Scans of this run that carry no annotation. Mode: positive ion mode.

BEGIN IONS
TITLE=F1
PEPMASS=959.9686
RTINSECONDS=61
113.111 5
123.944 6
139.914 6
161.931 5
207.214 5
231.127 6
240.867 6
262.942 6
265.991 5
269.707 7
278.897 5
365.093 6
378.001 5
391.028 6
428.823 5
448.914 6
454.281 6
456.915 6
460.965 5
495.562 6
498.011 5
590.839 5
611.746 7
653.768 6
724.893 5
734.759 6
781.804 6
790.929 5
794.487 5
813.425 9
828.313 5
842.851 6
872.918 5
876.673 5
883.747 5
959.965 100
END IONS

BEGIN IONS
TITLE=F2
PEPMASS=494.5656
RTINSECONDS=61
135.005 2
158.961 4
184.896 2
185.112 2
216.041 2
220.933 2
226.952 11
226.998 2
242.284 3
243.253 2
243.286 1
257.111 2
268.281 2
271.310 2
287.899 2
288.920 6
289.275 2
290.187 2
311.840 2
335.227 2
356.906 2
362.928 2
421.318 2
428.098 2
428.238 2
457.255 2
463.271 4
463.777 2
465.270 2
469.258 2
478.429 2
490.387 1
491.275 2
492.301 2
494.565 100
END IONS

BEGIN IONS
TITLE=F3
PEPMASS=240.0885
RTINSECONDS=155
96.090 3
97.891 2
105.034 11
105.053 3
106.033 2
109.096 2
122.061 3
123.004 2
125.097 2
137.046 5
145.078 3
148.954 3
160.128 2
162.971 20
164.967 2
166.959 3
175.076 2
178.945 3
180.986 6
191.101 2
191.980 2
195.025 2
197.988 3
198.136 3
202.066 3
203.080 2
203.998 2
205.115 2
211.143 3
217.970 3
222.073 5
223.083 3
223.128 2
237.080 2
238.099 3
240.088 100
END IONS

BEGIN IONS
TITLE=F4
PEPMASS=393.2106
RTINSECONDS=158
136.977 8
140.067 9
142.972 7
147.077 9
149.022 14
167.046 7
172.058 11
174.981 9
176.073 8
184.950 10
185.101 8
197.026 7
199.079 10
202.097 7
228.926 7
238.086 8
255.986 11
263.074 11
265.138 7
273.098 8
279.070 11
285.036 8
295.062 7
307.138 8
312.973 7
313.996 8
317.138 7
317.209 7
329.173 6
354.193 8
375.143 8
377.166 8
391.208 5
391.240 7
393.208 100
END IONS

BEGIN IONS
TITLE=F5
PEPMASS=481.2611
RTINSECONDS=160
176.094 4
177.095 5
189.029 4
201.108 5
235.088 5
240.083 4
245.133 4
247.128 4
258.088 5
262.069 5
269.136 4
271.164 4
276.102 5
282.147 6
290.038 6
298.095 4
301.068 5
309.165 6
323.249 4
355.167 4
366.013 5
382.165 7
384.998 4
387.020 5
394.127 8
399.086 4
402.780 6
403.165 5
412.253 4
442.217 4
478.190 6
479.177 5
481.261 100
END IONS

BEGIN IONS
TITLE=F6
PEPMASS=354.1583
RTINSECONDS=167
81.000 7
105.034 16
109.104 10
119.033 16
122.048 10
135.078 9
137.042 10
142.088 7
150.056 8
163.050 8
173.002 7
173.096 8
181.108 8
201.055 7
203.089 10
208.034 9
209.049 8
220.079 10
222.082 13
223.131 10
240.087 44
241.093 8
251.134 8
267.092 8
277.297 13
279.138 11
283.171 8
288.187 12
311.092 9
317.117 9
317.213 8
321.172 14
328.358 8
333.139 8
351.218 10
354.160 100
END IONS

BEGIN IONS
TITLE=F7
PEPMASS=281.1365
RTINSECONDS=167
121.032 10
121.058 9
140.149 8
145.106 8
147.121 13
147.145 8
149.022 7
149.134 9
163.081 7
164.030 7
165.095 9
170.049 8
178.125 9
192.115 7
197.137 7
199.098 8
201.106 12
203.035 8
203.103 8
205.130 100
206.129 7
206.184 7
209.081 13
209.132 8
209.152 8
223.128 7
229.068 8
233.143 7
236.006 7
251.039 7
255.093 9
257.092 8
263.071 7
266.140 7
279.116 15
281.140 19
END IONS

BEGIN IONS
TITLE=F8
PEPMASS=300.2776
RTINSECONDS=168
117.059 2
140.142 8
147.077 2
147.121 3
162.975 6
165.973 2
167.106 3
169.141 2
186.034 3
190.142 3
200.035 2
215.065 3
219.101 4
220.099 3
221.021 3
229.076 3
235.165 4
236.168 2
239.033 2
240.987 4
242.980 4
243.109 3
244.218 2
249.250 3
252.096 2
255.995 4
263.731 5
264.237 4
266.072 3
267.089 3
285.187 2
292.075 3
298.133 3
300.277 100
END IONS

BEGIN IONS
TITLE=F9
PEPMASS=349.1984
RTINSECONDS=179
91.052 9
105.033 8
109.058 8
109.100 16
116.059 9
119.087 9
125.063 10
132.100 8
141.053 10
145.102 8
147.104 9
160.131 9
163.108 8
167.039 8
173.073 8
177.022 9
181.087 8
191.189 11
197.090 9
203.109 10
205.125 8
252.153 8
255.098 8
265.067 11
269.113 10
269.178 8
273.196 8
297.247 9
307.191 9
329.159 8
329.191 8
331.220 9
332.090 9
347.127 12
347.183 57
349.196 100
END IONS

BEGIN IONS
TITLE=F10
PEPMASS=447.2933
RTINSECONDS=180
111.080 8
137.094 10
139.038 10
145.071 8
165.038 8
185.107 10
200.091 9
205.133 9
221.123 11
236.841 8
241.037 8
261.144 8
262.145 11
263.133 9
264.154 9
267.096 8
272.102 8
309.098 8
319.155 8
319.229 14
323.650 8
336.139 10
360.147 9
370.214 10
376.224 8
385.655 8
392.257 8
397.307 9
411.325 8
416.219 8
429.215 9
438.201 8
444.166 8
444.221 11
445.278 11
447.289 100
END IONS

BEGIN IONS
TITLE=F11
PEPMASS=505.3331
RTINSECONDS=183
105.031 10
133.101 9
135.085 10
147.111 10
151.080 12
155.106 10
164.969 9
173.135 14
195.245 12
197.101 11
198.857 10
199.031 13
200.122 10
215.141 10
221.105 10
235.205 10
271.062 12
300.137 13
312.101 12
316.671 13
323.174 11
355.884 11
361.179 13
365.199 10
381.107 11
444.728 12
445.257 11
446.060 10
457.651 11
462.561 11
466.662 13
471.230 10
503.221 13
503.317 10
503.471 10
505.331 100
END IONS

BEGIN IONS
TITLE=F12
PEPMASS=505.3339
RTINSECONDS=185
136.970 9
142.074 11
144.088 9
145.098 10
170.189 10
171.117 8
201.134 8
202.100 10
212.113 9
236.165 9
237.080 8
238.993 11
246.144 11
249.138 9
253.216 9
260.059 8
260.100 8
298.928 12
309.245 8
351.221 8
353.231 9
373.178 9
393.219 8
402.145 9
417.174 8
421.065 9
427.670 9
458.682 9
464.030 9
502.243 9
503.158 10
503.215 12
503.252 14
503.342 9
503.489 10
505.334 100
END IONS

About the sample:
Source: Cyanobacteria
MS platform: maXis
Preparation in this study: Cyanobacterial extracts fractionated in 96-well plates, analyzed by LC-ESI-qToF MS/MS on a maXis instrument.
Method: LC-ESI-qToF MS/MS, maXis
Data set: Cyanobacteria
Repository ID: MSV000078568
